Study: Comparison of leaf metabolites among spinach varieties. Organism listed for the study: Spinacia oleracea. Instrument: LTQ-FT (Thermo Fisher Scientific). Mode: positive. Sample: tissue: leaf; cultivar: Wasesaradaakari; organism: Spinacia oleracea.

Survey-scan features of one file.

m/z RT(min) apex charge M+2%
607.265 30.60 8.6e3 - -
713.143 30.63 3.2e4 1 -
142.097 30.63 2.2e4 - -
1160.436 30.63 1.6e4 - -
224.185 30.63 1.6e4 - -
968.946 30.63 1.6e4 - -
692.822 30.63 1.2e4 - -
653.149 30.63 1.1e4 - -
439.363 30.63 8.1e3 - -
692.534 30.66 1.3e4 - -
807.920 30.66 1.1e4 3 -
807.774 30.66 1.0e4 2 -
807.623 30.70 2.2e4 - -
807.943 30.70 1.2e4 - -
394.321 30.70 7.9e3 - -
969.748 30.75 3.3e4 - -
970.148 30.75 1.9e4 - -
235.165 30.75 8.0e3 - -
969.948 30.78 3.1e4 - -
969.296 30.78 7.8e3 - -
189.018 30.78 5.2e3 - -
807.753 30.82 8.2e3 2 -
844.438 30.82 8.1e3 - -
142.097 30.85 2.2e4 - -
609.264 30.85 1.5e4 - -
843.973 30.85 9.7e3 - -
812.418 30.85 9.7e3 - -
377.041 30.88 4.4e4 - -
1013.369 30.88 2.0e4 - -
376.030 30.88 1.6e4 - -
661.286 30.88 1.3e4 - -
758.560 30.88 7.0e3 - -
540.598 30.88 5.4e3 - -
1013.168 30.91 2.8e4 - -
1044.761 30.96 1.6e4 - -
1012.768 30.96 1.6e4 - -
844.141 31.00 3.4e4 3 -
266.232 31.00 3.3e4 - -
808.110 31.00 1.4e4 - -
844.308 31.03 3.5e4 3 -
249.206 31.03 1.6e4 - -
810.901 31.03 1.5e4 - -
609.262 31.03 1.4e4 - -
1013.569 31.03 1.3e4 - -
1211.680 31.03 6.8e3 - -
143.118 31.03 5.1e3 - -
394.324 31.06 8.7e3 - -
553.595 31.06 6.1e3 - -
1045.364 31.10 1.3e4 - -
844.809 31.13 2.0e4 - -
968.944 31.13 7.4e3 - -
359.076 31.13 6.1e3 - -
244.191 31.18 3.7e4 - -
266.232 31.18 2.7e4 - -
142.097 31.18 2.0e4 - -
249.206 31.18 1.3e4 - -
1012.968 31.21 2.7e4 - -
1044.964 31.21 2.7e4 - -
609.262 31.21 1.3e4 - -
1120.727 31.21 8.2e3 - -
235.165 31.21 7.2e3 - -
551.351 31.21 5.6e3 - -
405.208 31.21 5.3e3 - -
1045.163 31.24 2.2e4 - -
365.647 31.24 1.1e4 - -
748.317 31.24 8.6e3 - -
553.261 31.24 6.8e3 - -
380.023 31.24 6.2e3 - -
304.644 31.24 5.8e3 - -
810.399 31.28 1.6e4 - -
540.934 31.28 7.9e3 - -
188.019 31.28 7.3e3 - -
267.236 31.28 4.7e3 - -
236.184 31.31 3.2e4 - -
415.197 31.31 1.1e4 - -
142.097 31.45 1.9e4 - -
280.248 31.45 7.8e3 - -
189.018 31.45 5.5e3 - -
324.207 31.45 4.8e3 - -
266.232 31.48 3.1e4 - -
539.613 31.48 8.8e3 - -
376.029 31.52 1.9e4 - -
469.353 31.55 3.1e4 - -
713.170 31.55 2.7e4 1 -
142.097 31.55 2.1e4 - -
1495.755 31.55 1.0e4 - -
541.281 31.58 2.3e4 - -
810.398 31.58 1.6e4 - -
609.264 31.58 1.5e4 - -
249.206 31.58 1.2e4 - -
188.019 31.58 7.1e3 - -
379.038 31.62 2.9e4 - -
1123.676 31.62 1.5e4 - -
812.418 31.62 8.1e3 - -
198.185 31.62 7.6e3 - -
818.412 31.62 7.2e3 - -
1140.650 31.65 8.0e3 - -
1103.699 31.65 5.9e3 - -
359.076 31.65 5.6e3 - -
611.213 31.72 4.7e3 - -
551.350 31.76 7.7e3 - -
379.032 31.76 4.3e3 - -
810.948 31.76 3.3e3 - -
683.159 31.79 1.5e4 - -
553.595 31.79 7.4e3 - -
541.281 31.82 2.1e4 - -
540.599 31.82 5.6e3 3 -
377.032 31.82 5.0e3 - -
380.037 31.82 4.3e3 - -
539.618 31.89 6.9e3 - -
304.636 31.89 3.5e3 - -
844.140 31.92 9.3e3 - -
143.117 31.92 6.5e3 - -
756.523 31.92 5.5e3 - -
266.232 31.99 3.3e4 - -
609.262 31.99 1.4e4 1 -
1139.650 31.99 1.3e4 - -
810.447 31.99 5.8e3 - -
377.041 32.09 3.9e4 - -
324.207 32.12 4.6e3 - -
551.351 32.19 1.1e4 - -
1495.742 32.19 9.3e3 - -
394.344 32.19 7.5e3 - -
469.353 32.22 3.0e4 - -
266.232 32.22 2.8e4 - -
1120.728 32.22 6.5e3 - -
235.165 32.22 5.4e3 - -
610.305 32.22 4.1e3 - -
348.571 32.25 1.5e4 - -
698.157 32.25 1.3e4 - -
810.433 32.25 1.0e4 - -
236.184 32.32 3.4e4 - -
811.918 32.32 2.3e4 - -
347.076 32.32 7.8e3 - -
993.302 32.32 7.1e3 - -
378.031 32.35 2.0e4 - -
394.329 32.35 6.7e3 - -
142.097 32.38 2.1e4 - -
235.183 32.38 1.3e4 - -
188.019 32.38 8.5e3 - -
143.118 32.38 7.4e3 - -
469.353 32.42 2.9e4 - -
249.202 32.42 3.0e3 - -
992.900 32.45 7.8e3 - -
405.209 32.45 5.2e3 - -
810.448 32.45 4.1e3 - -
783.572 32.49 7.4e3 - -
1241.190 32.52 1.4e4 - -
540.599 32.52 4.5e3 - -
304.637 32.52 3.5e3 - -
379.038 32.56 2.6e4 - -
142.097 32.56 1.9e4 - -
609.263 32.56 1.4e4 - -
1240.940 32.56 1.3e4 2 -
992.553 32.59 3.1e4 - -
993.756 32.63 2.3e4 - -
667.128 32.63 1.5e4 - -
224.185 32.63 1.2e4 - -
993.385 32.63 4.6e3 - -
359.076 32.66 4.5e3 - -
381.035 32.70 1.2e4 - -
570.324 32.70 8.3e3 - -
188.019 32.70 7.0e3 - -
757.523 32.70 5.5e3 - -
1240.689 32.73 1.1e4 - -
236.184 32.77 3.3e4 - -
993.130 32.77 1.2e4 - -
379.038 32.80 2.7e4 1 -
376.029 32.80 1.7e4 - -
382.029 32.80 9.8e3 - -
992.729 32.80 9.0e3 - -
188.019 32.80 8.7e3 - -
837.548 32.80 8.3e3 - -
394.331 32.80 5.0e3 - -
266.232 32.84 3.0e4 - -
553.594 32.84 7.5e3 - -
189.018 32.84 7.3e3 - -
540.600 32.91 4.3e3 - -
236.183 32.94 3.0e4 - -
681.144 32.94 2.4e4 - -
304.641 32.94 8.8e3 - -
378.031 32.97 2.4e4 - -
376.042 33.01 1.7e4 - -
188.019 33.01 8.4e3 - -
1495.746 33.04 1.3e4 - -
469.340 33.04 4.0e3 - -
377.041 33.07 4.5e4 - -
142.097 33.07 1.9e4 - -
553.260 33.07 1.1e4 - -
551.351 33.07 6.5e3 - -
741.525 33.07 6.4e3 - -
469.353 33.11 3.1e4 - -
304.637 33.14 4.9e3 - -
812.418 33.18 7.8e3 - -
810.448 33.18 5.2e3 - -
249.206 33.21 1.2e4 - -
391.284 33.21 5.4e3 - -
266.232 33.24 3.3e4 - -
236.184 33.28 3.0e4 - -
609.264 33.28 1.4e4 - -
651.134 33.31 4.4e4 1 -
142.097 33.31 1.7e4 - -
464.421 33.34 3.1e4 - -
711.126 33.34 1.4e4 - -
570.324 33.37 6.0e3 - -
377.041 33.40 3.5e4 - -
609.259 33.43 1.2e4 1 -
142.097 33.46 1.8e4 - -
715.553 33.46 8.6e3 - -
188.019 33.46 7.8e3 - -
189.018 33.46 7.4e3 - -
756.537 33.46 5.0e3 - -
810.900 33.49 1.3e4 - -
235.165 33.49 6.3e3 - -
378.042 33.53 7.2e3 - -
1118.658 33.53 4.7e3 - -
469.353 33.56 4.5e4 - -
236.184 33.56 3.2e4 - -
837.549 33.56 7.6e3 - -
266.232 33.59 3.3e4 - -
856.396 33.59 1.7e4 - -
382.029 33.59 9.4e3 - -
143.118 33.59 7.2e3 - -
843.453 33.59 5.4e3 - -
142.097 33.63 1.6e4 - -
839.370 33.66 1.8e4 - -
551.351 33.66 5.6e3 - -
198.185 33.72 8.8e3 - -
835.541 33.72 6.3e3 - -
469.353 33.75 3.9e4 - -
249.206 33.75 1.2e4 - -
236.184 33.78 3.0e4 - -
714.550 33.78 1.4e4 - -
817.513 33.78 1.0e4 - -
188.019 33.78 7.1e3 - -
741.525 33.81 8.4e3 - -
859.532 33.81 5.7e3 - -
391.284 33.84 7.6e3 - -
812.443 33.87 1.1e4 - -
810.934 33.87 7.9e3 2 -
811.401 33.87 6.5e3 - -
540.935 33.87 5.9e3 - -
380.023 33.91 5.1e3 - -
189.018 33.91 4.1e3 - -
825.390 33.94 3.4e4 1 -
842.417 33.94 2.6e4 1 -
142.097 33.94 1.9e4 - -
825.353 33.94 8.5e3 - -
377.041 33.98 3.5e4 - -
810.447 33.98 5.8e3 - -
143.118 33.98 5.5e3 - -
812.419 34.01 8.6e3 - -
142.097 34.04 1.6e4 - -
235.165 34.04 5.4e3 - -
803.658 34.08 1.1e4 - -
188.019 34.08 7.9e3 - -
380.037 34.08 4.6e3 - -
266.232 34.11 3.1e4 - -
541.615 34.11 6.9e3 - -
1004.071 34.14 3.3e4 - -
1132.736 34.14 9.8e3 - -
803.458 34.14 9.4e3 - -
469.353 34.18 4.1e4 1 -
1140.653 34.18 8.4e3 - -
715.554 34.18 6.2e3 - -
266.232 34.21 3.9e4 - -
610.211 34.21 1.2e4 - -
810.432 34.21 9.8e3 - -
780.552 34.21 8.1e3 - -
1003.821 34.24 1.8e4 - -
843.453 34.24 1.0e4 - -
1004.573 34.28 3.3e4 - -
1004.823 34.28 2.3e4 - -
1103.701 34.28 7.8e3 - -
1338.759 34.31 7.9e3 - -
249.206 34.34 8.5e3 - -
188.019 34.34 7.5e3 - -
711.155 34.38 1.4e4 - -
142.097 34.41 1.9e4 - -
1005.073 34.41 1.3e4 - -
224.185 34.41 1.0e4 - -
818.411 34.45 7.1e3 - -
736.490 34.45 7.1e3 - -
551.351 34.45 7.0e3 - -
143.118 34.45 4.6e3 - -
811.439 34.45 4.5e3 - -
803.458 34.55 8.0e3 - -
1103.700 34.55 6.0e3 - -
391.284 34.58 6.3e3 - -
610.264 34.58 4.3e3 - -
249.206 34.61 1.2e4 - -
681.144 34.64 3.4e4 - -
1133.739 34.64 6.9e3 - -
1276.918 34.68 2.4e4 2 -
1120.727 34.68 1.4e4 - -
1029.526 34.68 1.0e4 - -
726.358 34.68 8.3e3 - -
198.185 34.68 6.7e3 - -
377.041 34.71 3.5e4 - -
610.211 34.71 8.5e3 - -
266.232 34.75 2.8e4 - -
1276.668 34.75 1.7e4 2 -
609.263 34.75 1.4e4 - -
756.537 34.75 7.4e3 - -
143.118 34.78 5.7e3 - -
142.097 34.84 2.1e4 - -
810.879 34.84 1.4e4 - -
188.019 34.84 6.1e3 - -
189.018 34.84 5.9e3 - -
377.041 34.88 3.6e4 - -
810.398 34.91 1.8e4 - -
224.185 34.91 8.1e3 - -
810.449 34.91 4.6e3 - -
541.281 34.94 1.6e4 - -
1238.018 34.94 1.4e4 - -
1238.353 34.97 1.5e4 - -
1124.680 34.97 1.1e4 - -
304.641 34.97 7.9e3 - -
236.184 35.01 3.4e4 - -
1119.724 35.01 3.1e4 - -
834.539 35.01 1.3e4 - -
394.323 35.04 9.3e3 - -
818.409 35.04 6.6e3 - -
376.042 35.07 2.0e4 - -
142.097 35.07 1.8e4 - -
249.206 35.07 1.1e4 - -
1123.675 35.16 2.0e4 - -
612.207 35.16 1.5e4 - -
1133.738 35.16 8.9e3 - -
188.019 35.16 6.5e3 - -
1118.657 35.16 6.2e3 - -
142.097 35.23 2.0e4 - -
817.513 35.23 1.7e4 - -
143.118 35.23 7.7e3 - -
756.582 35.23 4.6e3 - -
378.026 35.26 1.6e4 - -
380.024 35.26 5.9e3 - -
377.041 35.29 3.9e4 - -
617.419 35.29 3.6e4 - -
236.184 35.29 3.4e4 - -
810.378 35.29 1.9e4 - -
835.541 35.29 7.3e3 - -
224.185 35.33 8.4e3 - -
854.575 35.33 6.3e3 - -
235.165 35.36 8.1e3 - -
756.536 35.39 8.1e3 - -
376.034 35.46 3.0e4 - -
838.552 35.46 6.6e3 - -
540.600 35.46 6.3e3 - -
914.511 35.49 2.0e4 1 -
609.299 35.49 8.0e3 - -
610.263 35.49 4.8e3 - -
236.184 35.56 3.1e4 - -
818.410 35.56 8.3e3 - -
824.339 35.56 5.4e3 - -
266.232 35.59 3.0e4 - -
198.185 35.59 8.0e3 - -
809.413 35.62 1.0e4 - -
188.018 35.62 6.9e3 - -
224.185 35.62 6.6e3 - -
391.284 35.62 6.1e3 - -
840.362 35.66 7.6e3 - -
809.358 35.69 1.5e4 - -
492.704 35.69 9.4e3 - -
485.714 35.69 5.8e3 - -
235.182 35.73 1.4e4 - -
570.324 35.76 4.4e3 - -
415.198 35.80 8.5e3 - -
1103.701 35.80 7.5e3 - -
540.934 35.80 4.9e3 - -
379.030 35.80 3.7e3 - -
377.041 35.83 4.1e4 - -
347.076 35.83 6.1e3 - -
810.448 35.83 5.0e3 - -
266.232 35.87 4.3e4 - -
236.184 35.87 3.4e4 - -
609.264 35.87 1.7e4 - -
810.433 35.87 1.0e4 - -
932.628 35.87 8.3e3 - -
723.516 35.90 7.5e3 - -
189.017 35.90 4.8e3 - -
376.042 35.93 1.7e4 - -
617.419 35.97 3.6e4 1 -
1092.249 35.97 8.3e3 - -
394.328 35.97 7.7e3 - -
659.363 36.00 4.4e4 - -
1456.420 36.00 3.8e4 - -
1101.802 36.00 2.4e4 - -
142.097 36.00 2.1e4 - -
843.454 36.00 1.7e4 - -
382.029 36.00 1.1e4 - -
757.525 36.00 9.9e3 - -
726.359 36.00 9.8e3 - -
1092.002 36.00 8.6e3 2 -
235.183 36.00 4.9e3 - -
1091.814 36.04 3.6e4 - -
1456.082 36.04 3.4e4 - -
1455.749 36.04 2.9e4 1 -
1101.550 36.04 2.1e4 2 -
376.029 36.04 1.8e4 - -
